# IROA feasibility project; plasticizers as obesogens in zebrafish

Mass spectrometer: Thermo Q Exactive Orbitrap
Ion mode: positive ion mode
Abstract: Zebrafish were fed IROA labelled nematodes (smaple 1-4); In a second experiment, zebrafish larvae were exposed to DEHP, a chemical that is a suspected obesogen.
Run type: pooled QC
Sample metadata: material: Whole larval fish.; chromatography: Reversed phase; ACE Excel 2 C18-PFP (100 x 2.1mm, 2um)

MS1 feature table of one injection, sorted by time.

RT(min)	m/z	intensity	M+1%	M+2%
0.94	127.522	3.4e4	-	-
0.94	274.083	3.2e5	10	5
0.94	118.517	2.2e5	-	-
0.94	155.054	1.0e5	-	-
0.94	222.994	4.3e4	-	-
0.95	107.009	5.8e4	-	-
0.95	184.100	3.9e4	-	-
0.95	299.058	4.5e4	-	-
0.96	176.998	3.6e4	-	-
0.96	152.947	4.1e4	-	-
0.97	162.008	1.2e5	-	-
0.97	97.029	9.5e4	-	-
0.99	157.973	8.4e4	-	-
1.00	79.520	8.7e4	-	-
1.01	82.023	3.5e4	-	-
1.01	135.537	1.6e5	-	-
1.01	89.531	1.4e5	-	-
1.01	291.043	1.1e5	10	-
1.02	112.534	2.4e5	-	-
1.02	134.027	2.3e5	-	-
1.02	163.013	1.9e5	-	-
1.02	90.028	1.9e5	-	-
1.02	82.537	1.6e5	-	-
1.02	118.032	9.0e4	-	-
1.02	90.037	5.4e4	-	-
1.02	117.024	3.8e4	-	-
1.02	161.994	4.6e4	-	-
1.03	102.518	3.8e4	-	-
1.04	82.537	1.3e5	-	-
1.06	183.988	8.8e4	-	-
1.07	106.539	3.5e4	-	-
1.08	122.019	2.3e5	-	-
1.09	80.050	5.7e4	-	-
1.09	289.119	3.1e5	10	5
1.09	267.137	2.2e5	11	-
1.10	177.957	5.9e4	-	-
1.10	141.072	3.4e4	-	-
1.10	237.126	9.5e4	10	-
1.10	123.103	5.6e4	-	-
1.11	81.014	5.2e4	-	-
1.13	140.982	6.5e4	-	-
1.14	88.525	9.6e4	-	-
1.14	74.096	1.2e5	6	-
1.14	161.969	6.8e4	-	-
1.14	198.025	5.0e4	-	-
1.16	121.096	1.4e5	-	-
1.16	123.103	8.7e4	-	-
1.17	106.023	3.9e4	-	-
1.19	188.022	5.8e4	-	-
1.19	170.012	4.9e4	-	-
1.19	115.028	2.6e5	-	-
1.19	103.520	1.7e5	-	-
1.19	82.537	1.7e5	-	-
1.19	174.991	1.1e5	-	-
1.19	193.002	8.7e4	-	-
1.21	88.076	1.2e5	-	-
1.21	204.098	2.4e5	8	-
1.23	131.081	4.8e4	-	-
1.23	131.974	4.3e4	-	-
1.24	164.994	5.5e4	-	-
1.24	193.989	7.3e4	-	-
1.24	143.081	3.7e4	-	-
1.25	195.968	8.6e4	-	-
1.25	98.512	1.7e5	-	-
1.27	82.537	1.9e5	-	-
1.28	145.035	1.3e5	-	-
1.30	190.993	3.2e4	-	-
1.31	151.035	1.6e5	-	-
1.32	162.076	7.2e4	-	-
1.32	100.029	8.7e4	-	-
1.33	111.039	1.6e5	-	-
1.33	102.535	6.4e4	-	-
1.33	100.033	2.9e5	-	-
1.33	211.002	5.0e4	-	-
1.34	156.042	2.8e5	-	-
1.34	150.014	1.4e5	-	-
1.34	161.003	3.9e4	-	-
1.37	90.976	9.2e4	-	-
1.37	88.076	1.1e5	-	-
1.37	90.504	3.8e4	-	-
1.37	234.011	3.2e4	-	-
1.38	172.040	1.0e5	-	-
1.38	79.520	9.2e4	-	-
1.38	97.534	3.7e4	-	-
1.38	82.022	3.4e4	-	-
1.39	90.548	4.0e4	-	-
1.43	124.097	3.6e4	-	-
1.43	102.535	3.6e4	-	-
1.44	107.070	4.6e4	-	-
1.44	154.941	3.4e4	-	-
1.47	90.976	9.6e4	-	-
1.50	83.022	3.2e5	-	-
1.50	392.287	3.3e4	-	-
1.51	126.027	3.8e4	-	-
1.54	97.534	4.4e4	-	-
1.56	176.972	1.4e5	-	-
1.56	141.978	1.0e5	-	-
1.56	102.535	4.8e4	-	-
1.59	88.076	1.1e5	-	-
1.60	137.987	9.8e4	-	-
1.63	184.985	2.0e5	-	-
1.63	146.029	4.8e4	-	-
1.64	120.981	7.0e4	-	-
1.64	90.020	6.8e4	-	-
1.64	102.535	5.5e4	-	-
1.64	104.523	4.2e4	-	-
1.64	93.016	3.7e4	-	-
1.64	102.021	3.2e4	-	-
1.65	102.970	2.6e5	-	-
1.65	167.977	9.1e4	-	-
1.65	186.980	7.9e4	-	-
1.67	116.966	8.9e4	-	-
1.68	100.529	3.9e4	-	-
1.70	427.100	6.5e4	18	-
1.70	415.028	5.1e4	19	-
1.71	392.049	1.4e5	-	-
1.71	101.527	1.2e5	-	-
1.71	405.085	1.1e5	-	-
1.71	449.003	1.1e5	16	-
1.71	432.055	7.8e4	15	-
1.71	430.991	7.5e4	15	-
1.71	375.035	5.3e4	16	-
1.71	437.012	4.7e4	20	-
1.71	404.090	3.4e4	-	-
1.71	410.072	6.6e4	-	-
1.73	147.989	3.2e4	-	-
1.74	99.003	4.3e4	-	-
1.75	167.037	6.8e4	-	-
1.75	130.050	2.7e5	7	-
1.75	189.019	7.7e4	-	-
1.75	130.017	5.2e4	-	-
1.76	138.986	8.3e4	-	-
1.76	200.972	4.7e4	-	-
1.78	260.106	7.4e4	13	-
1.78	121.072	1.2e5	-	-
1.79	173.988	7.9e4	-	-
1.79	238.967	4.9e4	-	-
1.79	230.980	8.3e4	-	-
1.79	123.044	4.6e4	-	-
1.79	165.007	3.9e4	-	-
1.80	248.992	1.8e5	-	-
1.80	156.514	1.3e5	-	-
1.80	272.008	9.9e4	-	-
1.80	326.995	8.0e4	-	-
1.80	158.996	5.8e4	-	-
1.80	108.536	5.7e4	-	-
1.80	97.991	5.0e4	-	-
1.80	334.981	4.9e4	-	-
1.80	520.985	3.8e4	-	-
1.80	320.975	3.6e4	-	-
1.80	330.003	3.6e4	-	-
1.80	127.502	3.5e4	-	-
1.80	262.996	9.7e4	-	-
1.80	146.529	6.8e4	-	-
1.80	144.981	3.9e4	-	-
1.80	128.519	3.4e4	-	-
1.80	147.509	1.4e5	-	-
1.80	167.997	8.7e4	-	-
1.80	186.991	3.6e4	-	-
1.81	115.502	6.9e4	-	-
1.81	255.009	5.8e4	-	-
1.81	228.982	5.5e4	-	-
1.81	205.019	4.7e4	-	-
1.81	153.499	7.4e4	-	-
1.81	209.003	4.1e4	-	-
1.81	254.069	3.8e4	-	-
1.81	137.524	1.2e5	-	-
1.81	84.064	9.6e4	-	-
1.81	214.516	6.5e4	-	-
1.82	428.978	3.2e5	-	-
1.82	213.511	6.6e4	-	-
1.82	144.494	5.4e4	-	-
1.82	103.061	4.8e4	-	-
1.82	124.999	1.6e5	-	-
1.82	429.025	1.5e5	-	-
1.82	223.003	8.5e4	-	-
1.82	205.002	4.4e4	-	-
1.82	149.033	3.0e5	-	-
1.82	237.010	1.4e5	-	-
1.82	443.991	1.1e5	-	-
1.82	240.096	9.2e4	-	-
1.82	220.495	9.2e4	-	-
1.82	415.039	7.9e4	-	-
1.82	196.991	6.6e4	-	-
1.82	222.061	5.9e4	-	-
1.83	204.019	3.2e5	-	-
1.83	72.007	1.0e5	-	-
1.83	393.981	7.5e4	-	-
1.83	214.687	5.7e4	-	-
1.83	430.993	1.1e5	-	-
1.83	180.040	8.3e4	-	-
1.83	429.978	7.2e4	-	-
1.83	419.082	5.2e4	-	-
1.83	209.743	3.5e4	-	-
1.83	310.016	3.1e5	-	-
1.83	282.081	1.9e5	-	-
1.83	220.032	1.9e5	-	-
1.83	236.998	1.6e5	-	-
1.83	116.070	1.3e5	-	-
1.83	164.055	1.2e5	-	-
